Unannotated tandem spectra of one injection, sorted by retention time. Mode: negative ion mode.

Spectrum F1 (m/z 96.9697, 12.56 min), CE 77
#m/z (Th)	relative abundance
78.9592	100.0
96.9698	43.2

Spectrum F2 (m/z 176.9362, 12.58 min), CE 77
#m/z (Th)	relative abundance
78.9592	100.0
158.9254	13.3
176.9357	10.2

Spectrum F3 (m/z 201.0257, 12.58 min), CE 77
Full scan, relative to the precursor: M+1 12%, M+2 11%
#m/z (Th)	relative abundance
59.0139	100.0
94.9599	8.1
178.5177	7.3
142.4935	7.1
81.8629	7.0
157.0369	7.0

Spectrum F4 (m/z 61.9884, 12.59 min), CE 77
#m/z (Th)	relative abundance
61.9885	100.0
45.9935	6.5

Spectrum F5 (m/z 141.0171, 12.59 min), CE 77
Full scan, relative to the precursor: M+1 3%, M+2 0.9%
#m/z (Th)	relative abundance
59.0140	100.0

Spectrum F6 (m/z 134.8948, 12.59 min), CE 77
#m/z (Th)	relative abundance
134.8949	100.0
99.9258	13.7
51.3282	1.7
80.3406	1.6

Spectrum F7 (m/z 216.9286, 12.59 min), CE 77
#m/z (Th)	relative abundance
78.9592	100.0
96.9698	82.3
59.0139	57.0
174.9929	19.1

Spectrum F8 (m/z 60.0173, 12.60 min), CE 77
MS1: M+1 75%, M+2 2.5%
#m/z (Th)	relative abundance
60.0173	100.0

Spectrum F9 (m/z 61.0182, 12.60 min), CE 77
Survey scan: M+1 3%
#m/z (Th)	relative abundance
61.0182	100.0
55.9001	0.5

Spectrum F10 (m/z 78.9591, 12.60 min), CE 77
#m/z (Th)	relative abundance
78.9592	100.0
62.9642	1.9

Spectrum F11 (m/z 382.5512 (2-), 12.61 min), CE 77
#m/z (Th)	relative abundance
134.0479	100.0
339.0780	32.0
290.0609	27.0
196.2071	26.1
97.5888	24.4
95.5982	23.4
196.1494	22.7
604.9385	22.7
114.0721	22.0
296.6849	21.0

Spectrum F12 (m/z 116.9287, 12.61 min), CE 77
#m/z (Th)	relative abundance
116.9287	100.0
73.0296	43.4
99.9259	28.4
99.0091	4.2
109.9963	2.3

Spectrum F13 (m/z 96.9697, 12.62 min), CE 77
#m/z (Th)	relative abundance
78.9592	100.0
96.9698	45.1

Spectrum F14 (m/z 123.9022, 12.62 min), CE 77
#m/z (Th)	relative abundance
123.9025	100.0
44.8692	6.3

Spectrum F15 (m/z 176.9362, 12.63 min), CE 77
#m/z (Th)	relative abundance
78.9592	100.0
158.9260	14.0
176.9368	9.2

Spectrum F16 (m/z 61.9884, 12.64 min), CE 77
#m/z (Th)	relative abundance
61.9885	100.0
45.9936	6.1

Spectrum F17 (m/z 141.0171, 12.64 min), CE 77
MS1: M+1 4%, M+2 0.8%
#m/z (Th)	relative abundance
59.0140	100.0

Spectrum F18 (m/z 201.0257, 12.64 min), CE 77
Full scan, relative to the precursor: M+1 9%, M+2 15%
#m/z (Th)	relative abundance
59.0139	100.0
157.0363	13.6
78.9589	7.1
84.2384	7.1
101.1964	6.6
48.7123	6.4
87.2584	6.2
81.6753	5.8

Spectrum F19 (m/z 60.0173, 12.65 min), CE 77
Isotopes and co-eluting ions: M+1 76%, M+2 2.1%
#m/z (Th)	relative abundance
60.0173	100.0

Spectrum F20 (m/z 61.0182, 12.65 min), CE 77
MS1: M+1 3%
#m/z (Th)	relative abundance
61.0182	100.0

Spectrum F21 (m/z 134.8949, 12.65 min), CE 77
#m/z (Th)	relative abundance
134.8949	100.0
99.9259	13.2
99.9876	1.1

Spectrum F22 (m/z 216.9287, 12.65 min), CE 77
#m/z (Th)	relative abundance
78.9592	100.0
59.0139	77.4
96.9700	67.1
174.9934	25.5
121.8778	7.8
206.8883	6.1

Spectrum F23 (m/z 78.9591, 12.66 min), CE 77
#m/z (Th)	relative abundance
78.9592	100.0
62.9643	2.3
72.0430	0.9

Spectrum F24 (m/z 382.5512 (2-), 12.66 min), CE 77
#m/z (Th)	relative abundance
134.0475	100.0
363.2599	32.3
500.4765	30.4
642.0573	27.5
145.9269	22.8

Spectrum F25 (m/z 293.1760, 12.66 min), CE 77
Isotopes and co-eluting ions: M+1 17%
#m/z (Th)	relative abundance
221.1550	100.0
220.1485	49.1
236.1057	40.5
118.9975	9.8

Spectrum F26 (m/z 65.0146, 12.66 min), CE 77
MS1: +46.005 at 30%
#m/z (Th)	relative abundance
65.0146	100.0
53.6127	6.5

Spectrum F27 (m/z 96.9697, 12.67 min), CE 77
#m/z (Th)	relative abundance
78.9592	100.0
96.9698	42.8

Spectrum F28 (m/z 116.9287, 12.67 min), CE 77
#m/z (Th)	relative abundance
116.9288	100.0
73.0297	35.5
99.9260	33.1
99.0088	3.8
83.9050	2.5

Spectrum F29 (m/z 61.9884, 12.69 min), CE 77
#m/z (Th)	relative abundance
61.9885	100.0
45.9935	6.7

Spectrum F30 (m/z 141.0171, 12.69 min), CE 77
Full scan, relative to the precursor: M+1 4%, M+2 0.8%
#m/z (Th)	relative abundance
59.0140	100.0

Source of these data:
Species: Escherichia coli
Acquired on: Thermo Orbitrap Exploris 240
Time: 2 h
Material: bacterial cell pellet
Strain: clinical isolate
Treatment: untreated growth control
Study: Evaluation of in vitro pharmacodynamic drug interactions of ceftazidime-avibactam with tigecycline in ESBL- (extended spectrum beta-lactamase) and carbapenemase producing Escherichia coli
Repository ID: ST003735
